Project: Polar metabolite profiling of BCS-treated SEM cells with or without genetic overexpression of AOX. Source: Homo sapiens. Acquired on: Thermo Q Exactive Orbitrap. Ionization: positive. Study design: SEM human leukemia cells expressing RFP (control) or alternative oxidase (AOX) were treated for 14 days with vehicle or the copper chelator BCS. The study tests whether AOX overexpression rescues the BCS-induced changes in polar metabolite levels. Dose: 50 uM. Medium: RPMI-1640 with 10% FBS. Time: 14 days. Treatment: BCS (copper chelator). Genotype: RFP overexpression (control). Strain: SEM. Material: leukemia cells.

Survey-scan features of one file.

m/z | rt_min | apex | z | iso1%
484.841 | 18.16 | 8.8e4 | - | -
234.933 | 18.19 | 2.2e5 | - | -
73.196 | 18.19 | 2.0e5 | - | -
84.970 | 18.19 | 1.1e5 | - | -
292.907 | 18.19 | 9.7e4 | - | -
128.915 | 18.21 | 5.6e5 | - | -
286.927 | 18.21 | 1.6e5 | - | -
668.290 | 18.21 | 1.5e5 | - | -
100.075 | 18.21 | 9.5e4 | - | -
234.076 | 18.23 | 2.5e5 | - | -
213.159 | 18.23 | 1.2e5 | - | -
111.055 | 18.23 | 9.5e4 | - | -
352.898 | 18.23 | 9.5e4 | - | -
115.094 | 18.23 | 8.7e4 | - | -
239.127 | 18.23 | 8.3e4 | - | -
162.953 | 18.23 | 7.4e4 | - | -
89.107 | 18.23 | 6.3e4 | - | -
235.153 | 18.23 | 5.7e4 | - | -
163.075 | 18.26 | 1.6e5 | - | -
102.055 | 18.26 | 1.4e5 | - | -
136.062 | 18.26 | 1.1e5 | - | -
249.184 | 18.26 | 7.8e4 | - | -
146.980 | 18.28 | 2.2e5 | - | -
237.169 | 18.28 | 1.1e5 | - | -
312.906 | 18.28 | 6.5e4 | - | -
293.195 | 18.28 | 6.2e4 | - | -
226.904 | 18.31 | 1.2e5 | - | -
160.180 | 18.31 | 1.1e5 | - | -
327.076 | 18.31 | 6.9e4 | - | -
124.039 | 18.31 | 4.9e4 | - | -
196.126 | 18.31 | 4.6e4 | - | -
202.921 | 18.33 | 1.6e5 | - | -
399.248 | 18.33 | 1.2e5 | - | -
172.152 | 18.33 | 1.1e5 | - | -
418.869 | 18.33 | 8.9e4 | - | -
153.091 | 18.33 | 7.6e4 | - | -
123.080 | 18.33 | 7.0e4 | - | -
378.903 | 18.33 | 6.3e4 | - | -
174.204 | 18.33 | 5.8e4 | - | -
162.929 | 18.33 | 5.4e4 | - | -
140.971 | 18.36 | 2.8e5 | - | -
100.112 | 18.36 | 1.2e5 | - | -
536.164 | 18.36 | 8.0e4 | - | -
502.837 | 18.38 | 1.8e5 | - | -
199.180 | 18.38 | 1.1e5 | - | -
330.007 | 18.38 | 8.6e4 | - | -
280.161 | 18.38 | 7.5e4 | - | -
177.054 | 18.38 | 6.2e4 | - | -
296.130 | 18.38 | 5.2e4 | - | -
125.096 | 18.38 | 5.2e4 | - | -
136.075 | 18.38 | 4.4e4 | - | -
462.818 | 18.41 | 5.7e5 | - | -
502.811 | 18.41 | 3.7e5 | - | -
568.780 | 18.41 | 3.3e5 | - | -
418.854 | 18.41 | 3.2e5 | - | -
440.836 | 18.41 | 2.7e5 | - | -
608.774 | 18.41 | 1.7e5 | - | -
674.740 | 18.41 | 1.7e5 | - | -
630.778 | 18.41 | 1.6e5 | - | -
546.802 | 18.41 | 1.5e5 | - | -
692.777 | 18.41 | 1.3e5 | - | -
608.800 | 18.41 | 1.3e5 | - | -
524.818 | 18.41 | 1.3e5 | - | -
436.838 | 18.41 | 1.2e5 | - | -
652.761 | 18.41 | 1.1e5 | - | -
586.818 | 18.41 | 1.1e5 | - | -
714.761 | 18.41 | 1.0e5 | - | -
736.743 | 18.41 | 9.6e4 | - | -
542.856 | 18.41 | 8.4e4 | - | -
155.106 | 18.41 | 8.2e4 | - | -
798.741 | 18.41 | 7.8e4 | - | -
648.816 | 18.41 | 7.8e4 | - | -
758.212 | 18.41 | 6.7e4 | - | -
133.101 | 18.41 | 4.2e4 | - | -
84.911 | 18.41 | 4.0e4 | - | -
127.075 | 18.41 | 3.9e4 | - | -
334.872 | 18.43 | 4.7e5 | - | -
224.912 | 18.43 | 3.4e5 | - | -
312.891 | 18.43 | 2.4e5 | - | -
292.881 | 18.43 | 1.7e5 | - | -
268.901 | 18.43 | 1.6e5 | - | -
480.854 | 18.43 | 1.5e5 | - | -
330.875 | 18.43 | 1.5e5 | - | -
144.921 | 18.43 | 1.3e5 | - | -
172.133 | 18.43 | 1.1e5 | - | -
396.872 | 18.43 | 1.0e5 | - | -
670.799 | 18.43 | 9.9e4 | - | -
144.933 | 18.43 | 9.6e4 | - | -
144.932 | 18.43 | 8.4e4 | - | -
564.835 | 18.43 | 6.8e4 | - | -
398.844 | 18.43 | 6.1e4 | - | -
144.919 | 18.43 | 4.6e4 | - | -
518.785 | 18.46 | 1.7e5 | - | -
584.755 | 18.46 | 1.5e5 | - | -
250.999 | 18.46 | 1.2e5 | - | -
228.909 | 18.46 | 1.2e5 | - | -
690.714 | 18.46 | 1.1e5 | - | -
646.753 | 18.46 | 8.4e4 | - | -
668.738 | 18.46 | 7.2e4 | - | -
624.771 | 18.46 | 6.9e4 | - | -
